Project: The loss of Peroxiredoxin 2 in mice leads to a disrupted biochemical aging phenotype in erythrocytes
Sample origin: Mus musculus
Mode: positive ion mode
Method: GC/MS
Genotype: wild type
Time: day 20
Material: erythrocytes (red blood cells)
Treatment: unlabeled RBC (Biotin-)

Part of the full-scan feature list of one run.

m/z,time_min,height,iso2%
92.1,5.32,2.1e6,2
148.1,5.32,1.0e6,-
77.0,5.32,4.9e5,-
65.0,5.32,3.8e5,-
105.1,5.32,3.6e5,4
78.1,5.32,3.2e5,-
72.2,5.32,3.0e5,-
188.2,5.37,3.1e5,-
241.1,5.39,3.3e5,-
73.0,5.42,4.4e6,13
221.1,5.42,1.4e6,17
147.1,5.42,1.4e6,11
225.2,5.42,5.8e5,10
248.2,5.42,5.7e5,-
336.2,5.42,4.2e5,-
151.0,5.42,3.1e5,-
72.1,5.42,4.5e5,-
126.1,5.45,1.2e6,-
56.1,5.45,5.5e5,-
84.1,5.45,5.1e5,-
71.1,5.45,5.9e5,-
99.1,5.45,4.9e5,-
70.1,5.45,4.0e5,-
225.2,5.56,1.1e6,12
207.1,5.56,6.9e5,-
77.1,5.56,4.7e5,-
73.1,5.56,4.0e6,-
221.2,5.56,1.9e6,14
147.1,5.56,1.0e6,-
248.2,5.56,5.9e5,11
72.1,5.56,4.3e5,-
174.1,5.63,5.2e5,17
151.1,5.63,4.9e5,9
103.1,5.63,4.2e5,-
148.1,5.63,4.2e5,-
146.0,5.63,3.2e5,-
73.1,5.63,4.2e6,-
147.1,5.63,2.1e6,-
72.5,5.63,6.2e5,-
192.1,5.63,6.1e5,10
72.0,5.63,5.1e5,-
281.1,5.64,3.5e5,29
100.1,5.70,8.1e5,-
174.3,5.82,4.4e5,-
147.1,5.98,2.4e6,8
189.1,5.98,1.0e6,-
171.1,5.98,4.8e5,-
146.1,5.98,5.1e5,-
170.2,6.14,5.2e5,12
297.9,6.18,1.0e7,-
210.5,6.18,1.3e6,-
267.0,6.18,4.0e5,-
314.1,6.19,2.2e7,11
298.2,6.19,1.1e7,-
283.1,6.19,8.8e6,15
191.1,6.19,5.2e6,-
297.0,6.19,4.2e6,-
225.1,6.19,4.0e6,-
296.4,6.19,3.5e6,-
189.1,6.19,1.7e6,-
181.0,6.19,1.6e6,29
119.0,6.19,1.6e6,-
192.1,6.19,1.6e6,-
72.0,6.19,1.4e6,-
312.6,6.19,1.3e6,-
71.1,6.19,1.2e6,-
190.2,6.19,1.2e6,-
151.1,6.19,1.2e6,14
137.0,6.19,1.1e6,11
121.0,6.19,1.1e6,-
206.1,6.19,9.8e5,-
269.1,6.19,9.7e5,12
165.0,6.19,7.6e5,-
294.6,6.19,7.5e5,-
282.3,6.19,7.4e5,-
293.1,6.19,6.1e5,-
146.1,6.19,5.4e5,-
57.1,6.19,5.3e5,-
163.1,6.19,4.9e5,-
281.3,6.19,4.9e5,-
116.0,6.19,4.2e5,-
224.1,6.19,3.9e5,-
222.2,6.19,3.8e5,-
123.0,6.19,3.4e5,7
299.1,6.19,1.8e8,11
73.0,6.19,6.6e7,6
133.0,6.19,1.1e7,-
207.1,6.19,9.2e6,17
211.1,6.19,7.3e6,9
147.1,6.19,6.3e6,12
193.1,6.19,5.9e6,21
135.0,6.19,3.7e6,-
91.1,6.19,3.4e6,-
295.9,6.19,2.7e6,-
131.1,6.19,2.7e6,-
92.1,6.19,2.5e6,1
59.1,6.19,2.2e6,28
205.1,6.19,2.0e6,-
115.0,6.19,1.8e6,-
77.0,6.19,1.6e6,-
132.1,6.19,1.6e6,-
313.1,6.19,1.6e6,-
221.1,6.19,1.3e6,-
227.1,6.19,1.3e6,6
210.1,6.19,1.2e6,-
117.1,6.19,1.1e6,-
293.9,6.19,1.1e6,-
103.0,6.19,1.0e6,-
162.1,6.19,1.0e6,-
311.8,6.19,8.8e5,-
179.0,6.19,8.7e5,-
130.3,6.19,8.4e5,-
105.0,6.19,8.0e5,-
90.1,6.19,7.2e5,-
177.0,6.19,6.9e5,-
281.8,6.19,5.2e5,-
267.2,6.19,5.2e5,-
58.1,6.19,4.9e5,-
104.1,6.19,4.8e5,-
120.1,6.19,4.6e5,-
167.0,6.19,4.6e5,-
310.6,6.19,4.4e5,-
78.1,6.19,4.4e5,-
145.1,6.19,4.3e5,-
255.1,6.19,4.2e5,11
223.2,6.19,4.1e5,-
253.1,6.19,4.1e5,-
89.0,6.19,4.0e5,-
65.1,6.19,3.7e5,-
87.1,6.19,3.4e5,-
114.1,6.19,3.1e5,-
178.1,6.19,3.1e5,-
197.0,6.19,3.1e5,-
291.6,6.19,3.0e5,-
146.4,6.20,7.1e5,-
70.1,6.22,8.6e5,-
160.1,6.22,4.1e5,-
170.2,6.23,3.4e5,7
72.2,6.40,3.1e5,-
142.2,6.43,2.6e6,5
341.1,6.45,8.2e5,26
73.1,6.46,2.0e6,-
325.1,6.46,3.5e5,24
174.1,6.49,5.8e5,8
146.9,6.65,4.0e5,-
73.1,6.75,2.2e6,-
207.1,6.75,1.5e6,-
72.3,6.75,3.0e5,-
147.1,6.90,9.8e5,-
73.0,6.91,3.3e6,19
204.2,6.91,2.9e6,12
218.2,6.91,2.2e6,8
100.1,6.91,4.3e5,-
72.2,6.91,3.5e5,-
133.0,6.91,3.3e5,-
188.1,6.91,3.2e5,-
240.4,6.91,5.3e5,-
256.2,6.91,4.2e5,3
241.2,6.91,1.8e6,11
216.3,7.03,3.9e5,6
112.2,7.09,3.2e5,-
218.2,7.11,9.1e5,-
219.2,7.11,6.3e5,-
117.1,7.11,4.7e5,-
73.0,7.11,1.8e6,-
126.1,7.41,4.8e6,-
125.1,7.41,3.6e5,-
72.1,7.75,3.1e5,-
281.1,7.75,5.1e5,-
73.0,7.76,1.3e6,-
147.1,7.81,1.0e6,-
151.2,7.81,3.2e5,8
91.1,7.83,3.4e6,-
92.1,7.83,3.4e6,1
190.2,7.83,1.0e6,5
281.1,7.83,7.1e5,20
57.1,7.83,5.5e5,-
77.0,7.83,4.0e5,-
90.1,7.83,3.7e5,-
105.1,7.83,3.6e5,-
133.1,7.83,3.3e5,-
73.0,7.83,1.7e6,-
233.2,7.88,3.5e5,-
73.1,7.88,1.9e6,-
147.1,7.88,9.8e5,-
72.4,7.88,3.5e5,-
72.2,8.07,5.0e5,-
196.1,8.07,9.4e6,4
73.0,8.07,4.3e6,10
147.1,8.07,8.6e5,10
77.0,8.07,5.9e5,-
270.1,8.07,4.6e5,14
195.6,8.08,1.3e6,-
73.0,8.12,3.0e6,17
232.2,8.12,2.4e6,10
147.1,8.12,9.7e5,-
218.1,8.12,5.1e5,-
100.1,8.12,4.4e5,-
155.3,8.15,4.2e5,-
258.2,8.15,3.2e5,5
156.1,8.15,3.8e6,5
73.0,8.15,3.0e6,-
146.7,8.15,3.4e5,-
230.2,8.16,4.7e5,-
73.0,8.39,6.5e5,-
115.1,8.39,3.7e5,-
142.1,8.80,1.0e6,12
70.1,8.80,7.1e5,-
73.0,8.82,2.3e6,29
246.2,8.82,2.0e6,11
147.1,8.82,9.2e5,-
128.1,8.82,7.7e5,-
156.1,8.82,3.2e5,22
73.0,8.91,7.9e5,-
451.2,9.08,3.2e5,22
73.1,9.16,4.6e5,-
92.1,9.30,3.0e6,1
91.1,9.30,2.5e6,-
218.2,9.30,8.5e5,-
73.0,9.35,4.7e6,11
277.2,9.35,3.2e6,8
292.3,9.35,1.6e6,7
57.2,9.35,8.7e5,11
221.2,9.35,6.6e5,7
72.5,9.35,7.7e5,-
72.1,9.56,4.1e5,-
73.0,9.56,4.0e6,15
227.2,9.56,2.4e6,13
147.1,9.56,2.1e6,9
203.2,9.56,1.4e6,10
317.2,9.56,6.6e5,26
128.1,9.56,5.9e5,-
126.1,9.56,4.3e5,-
216.2,9.56,3.8e5,-
156.1,9.57,5.3e5,9
271.2,9.72,1.0e7,6
74.1,9.72,2.6e6,-
115.9,9.72,1.0e6,-
56.1,9.72,4.6e5,-
227.3,9.72,4.5e5,16
73.0,9.72,1.7e7,-
117.0,9.72,1.3e7,4
75.0,9.72,1.1e7,4
129.0,9.72,5.3e6,-
132.1,9.72,3.7e6,5
145.1,9.72,3.0e6,-
55.1,9.72,2.8e6,-
131.1,9.72,2.1e6,-
69.1,9.72,1.1e6,-
71.9,9.72,7.8e5,-
270.1,9.72,7.3e5,-
57.1,9.72,6.9e5,-
201.3,9.72,5.4e5,-
61.0,9.72,5.3e5,8
128.1,9.72,5.2e5,-
71.1,9.72,5.1e5,-
67.1,9.72,4.9e5,-
143.1,9.72,4.8e5,-
81.1,9.72,4.6e5,-
95.1,9.72,4.2e5,-
269.2,9.72,4.2e5,-
83.1,9.72,3.8e5,-
97.1,9.72,3.8e5,-
98.1,9.72,3.6e5,-
243.3,9.72,3.5e5,7
299.1,9.74,9.9e5,14
357.2,9.74,5.5e5,-
147.1,9.74,4.6e5,-
253.1,9.83,6.4e5,14
73.1,9.84,1.5e6,-
156.1,9.84,1.2e6,10
155.1,9.84,8.1e5,-
147.1,9.84,5.9e5,-
75.0,9.84,4.7e5,-
73.0,9.91,6.2e5,-
315.1,10.02,3.7e5,22
300.2,10.03,1.2e6,-
299.1,10.03,1.2e6,-
225.0,10.03,7.5e5,-
216.3,10.03,6.4e5,-
211.1,10.03,5.8e5,-
357.2,10.03,5.6e5,18
301.2,10.03,5.2e5,-
101.1,10.03,5.2e5,-
73.0,10.03,2.1e7,9
218.2,10.03,1.9e7,10
226.1,10.03,9.7e6,-
147.1,10.03,4.2e6,8
228.1,10.03,3.1e6,7
217.2,10.03,2.0e6,-
100.1,10.03,1.9e6,-
71.9,10.03,7.8e5,-
125.1,10.03,7.0e5,-
133.0,10.03,7.0e5,-
130.1,10.03,5.3e5,-
132.1,10.03,5.1e5,-
59.1,10.03,4.7e5,-
131.1,10.03,4.5e5,-
103.0,10.03,4.5e5,11
215.7,10.03,4.3e5,-
145.9,10.03,4.2e5,-
302.2,10.03,4.2e5,9
117.0,10.03,3.0e5,-
146.3,10.04,3.4e5,-
257.2,10.11,3.5e5,19
73.0,10.12,1.2e6,-
142.2,10.12,7.7e5,-
174.2,10.12,4.7e5,10
217.2,10.24,8.7e5,-
73.0,10.25,6.8e5,-
73.1,10.51,1.5e6,-
72.6,10.52,3.4e5,-
72.4,10.55,4.9e5,-
190.3,10.55,3.5e5,-
117.0,10.55,3.1e5,24
204.2,10.56,6.8e6,10
73.0,10.56,4.5e6,9
191.2,10.56,1.6e6,11
147.1,10.56,1.4e6,13
217.2,10.56,1.2e6,-
202.9,10.56,5.8e5,-
189.1,10.56,5.2e5,-
72.0,10.56,4.3e5,-
129.1,10.56,4.2e5,-
218.2,10.56,4.2e5,-
90.3,10.60,3.1e5,-
92.1,10.60,3.4e6,2
91.1,10.60,2.8e6,-
246.3,10.60,5.4e5,4
105.1,10.60,4.5e5,8
57.1,10.60,3.6e5,-
133.1,10.60,3.2e5,-
73.1,10.64,1.6e6,-
191.1,10.64,1.2e6,9
204.2,10.64,4.8e5,-
189.2,10.64,4.7e5,-
217.2,10.64,3.7e5,10
73.0,10.73,4.1e6,10
174.1,10.73,3.1e6,9
317.2,10.73,2.5e6,12
156.1,10.73,1.3e6,9
128.1,10.73,1.0e6,24
230.2,10.73,8.2e5,13
147.1,10.73,7.1e5,-
173.1,10.73,3.7e5,-
100.1,10.73,3.5e5,-
228.2,10.73,3.3e5,-
200.2,10.73,3.2e5,-
72.3,10.74,4.8e5,-
204.2,10.99,1.3e7,10
73.0,10.99,9.1e6,7
191.1,10.99,4.3e6,7
217.2,10.99,2.9e6,13
147.1,10.99,2.2e6,12
203.3,10.99,1.4e6,-
189.2,10.99,1.0e6,-
190.2,10.99,5.9e5,-
133.1,10.99,5.1e5,10
117.0,10.99,4.5e5,-
128.9,10.99,4.5e5,-
103.1,10.99,3.9e5,-
129.4,10.99,3.8e5,-
201.8,10.99,3.7e5,-
146.3,10.99,3.5e5,-
231.1,10.99,3.1e5,-
72.2,11.00,4.4e5,-
204.2,11.04,5.0e5,-
73.0,11.05,5.0e5,-
73.0,11.36,2.9e6,-
117.0,11.36,2.4e6,7
313.3,11.36,2.0e6,8
75.0,11.36,1.7e6,7
129.0,11.36,1.1e6,-
132.1,11.36,9.9e5,3
145.1,11.36,7.6e5,-
72.3,11.36,5.1e5,-
55.1,11.36,5.0e5,-
131.1,11.36,3.6e5,-
74.2,11.36,5.4e5,-
73.0,11.54,1.1e6,-
147.1,11.54,6.0e5,-
305.2,11.54,4.8e5,10
217.1,11.54,4.0e5,11
73.0,11.58,1.6e6,-
204.2,11.58,1.5e6,16
147.1,11.58,8.3e5,13
320.2,11.58,6.5e5,13
191.1,11.58,5.3e5,-
189.2,11.58,3.6e5,-
92.1,11.62,4.6e6,1
91.1,11.62,3.5e6,-
274.3,11.62,9.4e5,-
57.1,11.62,5.5e5,-
133.1,11.62,5.0e5,-
105.1,11.62,4.2e5,-
55.1,11.62,3.8e5,-
299.2,11.93,3.3e5,15
73.1,12.01,9.7e5,-
147.1,12.01,4.6e5,-
299.2,12.01,3.2e5,11
